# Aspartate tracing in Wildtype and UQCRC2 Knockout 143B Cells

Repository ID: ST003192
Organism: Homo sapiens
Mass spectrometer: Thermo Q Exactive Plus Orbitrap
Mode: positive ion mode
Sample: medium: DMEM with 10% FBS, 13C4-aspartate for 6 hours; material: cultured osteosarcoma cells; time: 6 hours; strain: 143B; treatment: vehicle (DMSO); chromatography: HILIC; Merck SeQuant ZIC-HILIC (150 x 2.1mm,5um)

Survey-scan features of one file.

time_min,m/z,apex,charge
4.77,185.082,4.3e4,-
4.77,672.409,4.1e4,-
4.79,144.081,2.1e5,-
4.79,167.083,2.1e5,-
4.79,518.213,1.1e5,-
4.79,148.076,9.0e4,-
4.79,120.038,5.4e4,-
4.79,129.066,4.4e4,-
4.79,166.017,4.2e4,-
4.79,161.107,4.0e4,-
4.79,235.117,3.8e4,-
4.82,190.086,1.8e5,-
4.82,119.073,1.1e5,-
4.82,132.066,6.1e4,-
4.82,308.279,5.5e4,-
4.82,176.143,5.4e4,-
4.82,271.226,4.3e4,-
4.82,223.169,4.1e4,-
4.82,424.185,3.6e4,-
4.84,158.117,2.0e5,-
4.84,212.105,1.9e5,-
4.84,93.070,1.5e5,-
4.84,383.217,1.1e5,-
4.84,536.394,1.0e5,-
4.84,146.117,8.3e4,-
4.84,188.068,8.2e4,-
4.84,404.217,7.7e4,-
4.84,244.063,5.9e4,-
4.84,746.603,5.8e4,-
4.84,421.137,5.7e4,-
4.84,523.600,4.6e4,-
4.84,214.180,4.0e4,-
4.84,164.136,3.5e4,-
4.84,706.536,3.4e4,-
4.87,157.170,2.8e5,-
4.87,105.070,1.3e5,-
4.87,212.103,1.2e5,-
4.87,734.566,7.4e4,-
4.87,409.066,6.8e4,-
4.87,758.567,6.3e4,-
